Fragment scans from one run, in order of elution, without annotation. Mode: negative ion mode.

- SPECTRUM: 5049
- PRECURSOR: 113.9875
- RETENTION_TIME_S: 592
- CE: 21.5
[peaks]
- 68.9942, 100
- 69.9975, 89
- 71.0700, 6
- 71.0743, 9
- 97.9299, 21
- 113.9876, 17

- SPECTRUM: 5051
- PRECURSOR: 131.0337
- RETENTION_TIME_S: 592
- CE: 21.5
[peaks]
- 68.9132, 100
- 75.0608, 3
- 81.0280, 3
- 85.0640, 4
- 87.0438, 11
- 99.9243, 31
- 113.9248, 60
- 131.0337, 8

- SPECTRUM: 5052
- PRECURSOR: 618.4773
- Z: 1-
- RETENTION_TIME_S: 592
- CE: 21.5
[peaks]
- 173.8557, 5
- 199.1907, 3
- 564.5990, 5
- 618.4769, 100

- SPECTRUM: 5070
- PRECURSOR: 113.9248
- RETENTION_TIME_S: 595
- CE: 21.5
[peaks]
- 68.9942, 49
- 69.9975, 47
- 97.9296, 10
- 113.9248, 100

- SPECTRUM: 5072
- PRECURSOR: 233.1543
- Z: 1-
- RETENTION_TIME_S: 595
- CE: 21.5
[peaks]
- 51.9480, 2
- 58.9193, 2
- 89.0901, 2
- 111.8520, 2
- 163.7972, 2
- 219.1835, 3
- 233.1543, 100

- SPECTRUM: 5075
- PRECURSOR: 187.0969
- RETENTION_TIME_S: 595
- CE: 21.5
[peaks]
- 53.0141, 5
- 98.9377, 7
- 99.9245, 11
- 100.9320, 6
- 113.9250, 17
- 115.9193, 6
- 125.0958, 45
- 127.0413, 5
- 142.8972, 8
- 143.8973, 6
- 158.8919, 13
- 159.8932, 20
- 181.9050, 5
- 187.0967, 100

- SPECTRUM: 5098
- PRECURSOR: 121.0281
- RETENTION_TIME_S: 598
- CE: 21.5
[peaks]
- 56.4538, 3
- 70.7536, 22
- 82.1436, 3
- 93.0325, 4
- 114.4248, 4
- 121.0282, 100

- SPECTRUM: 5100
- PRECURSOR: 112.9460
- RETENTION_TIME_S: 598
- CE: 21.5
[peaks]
- 68.9942, 100

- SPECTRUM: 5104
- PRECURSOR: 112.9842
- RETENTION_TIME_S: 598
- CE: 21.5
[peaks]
- 68.9942, 100
- 70.3949, 1
- 112.9842, 10

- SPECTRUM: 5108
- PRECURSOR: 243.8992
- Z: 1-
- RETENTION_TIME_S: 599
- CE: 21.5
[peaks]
- 200.8530, 100
- 218.8012, 61
- 239.2000, 78

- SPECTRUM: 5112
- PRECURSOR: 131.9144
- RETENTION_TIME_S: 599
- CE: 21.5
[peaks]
- 99.9243, 14
- 100.9321, 6
- 115.9193, 100
- 116.9265, 1
- 125.9338, 1

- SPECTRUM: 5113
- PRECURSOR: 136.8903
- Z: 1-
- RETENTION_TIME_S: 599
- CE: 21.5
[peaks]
- 93.0330, 11
- 93.0441, 4
- 136.8905, 100

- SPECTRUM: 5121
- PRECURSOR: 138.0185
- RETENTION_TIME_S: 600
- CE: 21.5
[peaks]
- 104.9023, 4
- 108.0204, 5
- 113.1297, 5
- 138.0183, 100

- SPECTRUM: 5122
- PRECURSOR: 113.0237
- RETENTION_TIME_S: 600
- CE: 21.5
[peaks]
- 59.0487, 1
- 68.9942, 100

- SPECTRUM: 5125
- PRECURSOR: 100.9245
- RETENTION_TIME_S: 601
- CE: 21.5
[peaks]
- 99.9243, 32
- 100.9018, 1
- 100.9245, 36
- 100.9321, 100
- 100.9665, 1

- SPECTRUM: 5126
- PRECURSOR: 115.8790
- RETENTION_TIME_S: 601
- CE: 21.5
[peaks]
- 99.9243, 100
- 115.8771, 6

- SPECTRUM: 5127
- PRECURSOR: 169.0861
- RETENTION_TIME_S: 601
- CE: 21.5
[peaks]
- 50.4133, 8
- 62.1127, 9
- 65.0229, 7
- 67.3031, 7
- 70.3323, 68
- 94.4884, 7
- 120.5251, 9
- 125.0958, 100
- 127.1840, 8
- 169.0863, 51

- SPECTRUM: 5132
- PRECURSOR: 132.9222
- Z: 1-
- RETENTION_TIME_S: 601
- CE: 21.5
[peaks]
- 100.9322, 7
- 115.9193, 100
- 116.9195, 5
- 132.9222, 19

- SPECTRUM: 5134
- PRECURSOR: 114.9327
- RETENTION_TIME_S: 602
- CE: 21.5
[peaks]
- 68.9942, 21
- 71.0485, 2
- 85.0230, 1
- 97.9298, 8
- 99.9243, 70
- 114.9327, 100

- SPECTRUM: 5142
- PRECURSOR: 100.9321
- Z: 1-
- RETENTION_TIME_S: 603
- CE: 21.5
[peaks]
- 83.9293, 1
- 100.9321, 100

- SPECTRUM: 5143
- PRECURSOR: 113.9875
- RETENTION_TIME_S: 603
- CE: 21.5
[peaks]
- 50.9837, 2
- 53.0325, 3
- 56.0699, 2
- 58.0535, 3
- 68.9942, 100
- 69.9976, 91
- 71.0724, 15
- 74.8794, 2
- 97.9298, 25
- 113.9877, 20

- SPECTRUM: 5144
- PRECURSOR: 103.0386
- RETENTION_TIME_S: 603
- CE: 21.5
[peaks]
- 51.9999, 14
- 57.0331, 100
- 59.0486, 27
- 100.9247, 77
- 103.0383, 36

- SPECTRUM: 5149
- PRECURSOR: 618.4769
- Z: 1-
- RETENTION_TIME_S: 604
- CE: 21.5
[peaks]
- 68.7213, 5
- 72.8588, 3
- 96.4845, 3
- 97.2667, 12
- 115.5604, 3
- 219.3737, 9
- 406.7883, 4
- 421.0762, 4
- 618.4763, 100

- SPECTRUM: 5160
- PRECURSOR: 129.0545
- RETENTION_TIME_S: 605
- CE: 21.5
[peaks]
- 78.0502, 36
- 85.0278, 40
- 99.9243, 100
- 101.0126, 35
- 129.0546, 33

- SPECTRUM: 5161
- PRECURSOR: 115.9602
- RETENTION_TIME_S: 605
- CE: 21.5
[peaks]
- 99.9243, 100

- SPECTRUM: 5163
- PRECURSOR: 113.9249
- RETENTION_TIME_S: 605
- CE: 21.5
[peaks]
- 68.9942, 43
- 69.9976, 37
- 97.9297, 10
- 113.9248, 100

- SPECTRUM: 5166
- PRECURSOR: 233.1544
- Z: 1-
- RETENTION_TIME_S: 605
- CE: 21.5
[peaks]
- 83.0484, 3
- 99.0289, 2
- 144.0920, 2
- 201.9397, 2
- 233.1544, 100

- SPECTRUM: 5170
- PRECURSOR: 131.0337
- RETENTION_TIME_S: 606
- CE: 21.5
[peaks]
- 64.0163, 4
- 85.0642, 5
- 87.0436, 15
- 99.9243, 45
- 113.9249, 100

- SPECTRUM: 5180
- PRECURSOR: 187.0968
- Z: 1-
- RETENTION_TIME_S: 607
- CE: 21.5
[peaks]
- 51.0464, 4
- 65.8983, 4
- 70.9535, 22
- 97.9297, 7
- 99.9242, 8
- 100.9321, 6
- 113.9247, 10
- 115.9192, 7
- 125.0957, 42
- 142.8972, 7
- 143.8980, 11
- 158.8920, 13
- 159.8929, 16
- 187.0967, 100

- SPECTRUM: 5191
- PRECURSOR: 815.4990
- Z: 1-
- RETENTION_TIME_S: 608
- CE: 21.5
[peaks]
- 102.8697, 2
- 372.2071, 2
- 477.3071, 2
- 509.8578, 2
- 732.9215, 2
- 815.4987, 100

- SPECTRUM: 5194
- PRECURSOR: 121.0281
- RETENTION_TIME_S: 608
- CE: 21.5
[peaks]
- 71.9814, 3
- 100.0310, 3
- 121.0281, 100

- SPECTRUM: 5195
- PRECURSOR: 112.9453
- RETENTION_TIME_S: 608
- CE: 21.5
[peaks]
- 59.0487, 1
- 68.9942, 100
- 70.7530, 1

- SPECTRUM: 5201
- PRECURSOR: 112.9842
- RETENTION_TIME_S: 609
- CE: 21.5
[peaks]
- 68.9942, 100
- 70.3951, 1
- 112.9842, 10

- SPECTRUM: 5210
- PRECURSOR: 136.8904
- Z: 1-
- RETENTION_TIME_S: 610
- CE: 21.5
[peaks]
- 93.0330, 13
- 93.0443, 7
- 130.0012, 3
- 136.8904, 100

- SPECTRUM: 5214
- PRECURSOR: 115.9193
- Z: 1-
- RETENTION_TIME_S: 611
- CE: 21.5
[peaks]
- 99.9243, 11
- 115.9193, 100

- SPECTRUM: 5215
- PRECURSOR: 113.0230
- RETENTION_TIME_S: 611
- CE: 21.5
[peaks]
- 68.9942, 100
- 69.9592, 1

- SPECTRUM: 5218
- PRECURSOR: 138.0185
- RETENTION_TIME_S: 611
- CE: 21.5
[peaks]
- 68.4006, 5
- 85.3429, 4
- 97.2636, 8
- 97.2691, 10
- 108.0203, 7
- 124.4591, 6
- 138.0184, 100

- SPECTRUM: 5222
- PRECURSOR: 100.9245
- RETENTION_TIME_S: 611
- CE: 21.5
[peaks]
- 83.9292, 1
- 100.9245, 100

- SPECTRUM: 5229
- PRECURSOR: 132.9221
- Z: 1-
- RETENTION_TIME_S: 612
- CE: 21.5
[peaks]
- 100.9321, 6
- 115.9193, 100
- 116.9194, 4
- 132.9221, 20

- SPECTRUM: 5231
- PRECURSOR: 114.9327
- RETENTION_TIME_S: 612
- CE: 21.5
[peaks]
- 68.9942, 20
- 97.9298, 9
- 99.9243, 64
- 114.9327, 100

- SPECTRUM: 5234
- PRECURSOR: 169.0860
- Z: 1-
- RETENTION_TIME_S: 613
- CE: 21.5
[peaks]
- 68.9686, 100
- 71.0580, 3
- 110.0184, 3
- 125.0958, 49
- 169.0861, 16

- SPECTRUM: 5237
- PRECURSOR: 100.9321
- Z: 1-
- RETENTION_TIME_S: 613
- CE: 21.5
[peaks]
- 83.9290, 1
- 100.9321, 100

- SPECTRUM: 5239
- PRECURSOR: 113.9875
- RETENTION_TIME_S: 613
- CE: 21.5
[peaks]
- 68.9942, 100
- 69.9976, 89
- 71.0718, 10
- 97.9298, 23
- 113.9876, 20

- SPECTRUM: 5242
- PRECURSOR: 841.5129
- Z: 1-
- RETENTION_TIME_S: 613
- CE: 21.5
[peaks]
- 59.0886, 2
- 66.0212, 2
- 247.9551, 2
- 281.8171, 2
- 345.7186, 2
- 841.5144, 100

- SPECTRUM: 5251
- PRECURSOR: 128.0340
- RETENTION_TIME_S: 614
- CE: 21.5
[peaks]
- 51.8105, 22
- 62.9500, 20
- 67.1932, 24
- 68.6153, 22
- 71.1246, 27
- 71.1303, 62
- 71.1338, 55
- 75.1921, 28
- 92.7714, 22
- 99.2078, 22
- 99.9245, 38
- 104.7316, 21
- 106.4896, 22
- 114.3813, 25
- 128.0338, 100

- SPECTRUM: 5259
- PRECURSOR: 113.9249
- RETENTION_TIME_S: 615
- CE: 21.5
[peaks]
- 57.0330, 2
- 68.9942, 47
- 69.9976, 45
- 72.9197, 1
- 80.9254, 1
- 97.9297, 13
- 113.9248, 100

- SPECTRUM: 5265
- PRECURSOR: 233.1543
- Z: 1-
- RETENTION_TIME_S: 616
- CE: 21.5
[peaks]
- 97.2652, 4
- 97.2710, 2
- 107.3216, 2
- 138.7034, 2
- 174.0707, 2
- 218.9387, 4
- 233.1542, 100

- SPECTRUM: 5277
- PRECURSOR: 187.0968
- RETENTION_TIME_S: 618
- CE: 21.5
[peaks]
- 98.9374, 7
- 99.9240, 9
- 113.9246, 12
- 124.8525, 4
- 125.0957, 42
- 126.8419, 4
- 142.9275, 5
- 143.8977, 13
- 158.8914, 13
- 159.8927, 15
- 187.0968, 100

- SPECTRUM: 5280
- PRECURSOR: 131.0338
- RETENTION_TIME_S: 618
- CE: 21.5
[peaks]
- 87.0435, 30
- 99.9244, 49
- 113.9249, 100
- 121.0751, 8
- 131.0336, 14

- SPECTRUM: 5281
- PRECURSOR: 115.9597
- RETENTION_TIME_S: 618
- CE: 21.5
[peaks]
- 71.1301, 12
- 99.9242, 100

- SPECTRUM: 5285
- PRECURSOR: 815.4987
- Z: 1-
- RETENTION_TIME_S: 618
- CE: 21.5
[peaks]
- 69.0283, 1
- 173.7986, 1
- 219.0954, 2
- 815.4988, 100

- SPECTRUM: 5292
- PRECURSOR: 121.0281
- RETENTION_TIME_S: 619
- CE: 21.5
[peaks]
- 70.8628, 20
- 70.8669, 8
- 78.8358, 4
- 121.0281, 100

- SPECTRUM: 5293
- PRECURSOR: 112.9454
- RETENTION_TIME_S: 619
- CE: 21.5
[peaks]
- 68.9942, 100

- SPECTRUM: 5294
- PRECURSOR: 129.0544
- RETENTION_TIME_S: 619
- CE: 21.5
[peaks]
- 85.0279, 100
- 99.9247, 88
- 115.0765, 63

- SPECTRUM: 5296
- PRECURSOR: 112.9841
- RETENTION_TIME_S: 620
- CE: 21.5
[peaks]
- 68.9942, 100
- 112.9842, 10

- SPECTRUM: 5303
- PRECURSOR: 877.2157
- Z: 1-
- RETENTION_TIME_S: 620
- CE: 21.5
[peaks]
- 89.0229, 10
- 91.0206, 94
- 96.9583, 14
- 165.0400, 100
- 223.0280, 97
- 239.0593, 76
- 297.0479, 19
- 325.2518, 14

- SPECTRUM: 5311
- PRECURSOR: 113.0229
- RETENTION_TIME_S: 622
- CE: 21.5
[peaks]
- 59.0487, 1
- 68.9942, 100

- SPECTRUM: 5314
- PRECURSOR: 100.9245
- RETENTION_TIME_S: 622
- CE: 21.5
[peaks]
- 50.0510, 3
- 100.9245, 100

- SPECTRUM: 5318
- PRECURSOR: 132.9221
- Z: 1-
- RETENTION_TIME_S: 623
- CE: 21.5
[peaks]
- 100.9321, 4
- 115.8789, 1
- 115.9193, 100
- 116.9193, 4
- 132.9221, 19

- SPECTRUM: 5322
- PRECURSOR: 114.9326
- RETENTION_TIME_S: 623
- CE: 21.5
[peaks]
- 68.9941, 37
- 71.0485, 6
- 97.9296, 9
- 99.9243, 70
- 114.9326, 100

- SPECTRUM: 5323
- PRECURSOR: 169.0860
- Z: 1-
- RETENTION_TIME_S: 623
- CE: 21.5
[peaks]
- 50.7007, 8
- 56.6829, 8
- 61.5948, 7
- 65.4120, 7
- 66.3578, 7
- 97.2686, 25
- 97.2815, 8
- 125.0958, 100
- 169.0858, 35

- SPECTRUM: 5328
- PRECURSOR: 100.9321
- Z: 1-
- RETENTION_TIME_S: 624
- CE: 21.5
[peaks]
- 82.0540, 1
- 100.9321, 100

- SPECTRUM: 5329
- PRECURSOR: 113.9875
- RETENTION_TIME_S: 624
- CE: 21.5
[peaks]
- 50.9505, 4
- 68.9942, 100
- 69.9976, 97
- 97.9299, 11
- 113.9874, 15

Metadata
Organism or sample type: Solanum lycopersicum
Mass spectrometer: Thermo Q Exactive Plus Orbitrap
Preparation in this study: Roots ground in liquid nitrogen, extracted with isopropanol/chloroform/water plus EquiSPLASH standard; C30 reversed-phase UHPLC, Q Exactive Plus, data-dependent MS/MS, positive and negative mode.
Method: C30 reversed phase, negative mode
Extract: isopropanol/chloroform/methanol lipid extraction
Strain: Moneymaker
Treatment: control (no waterlogging)
Material: roots
Project: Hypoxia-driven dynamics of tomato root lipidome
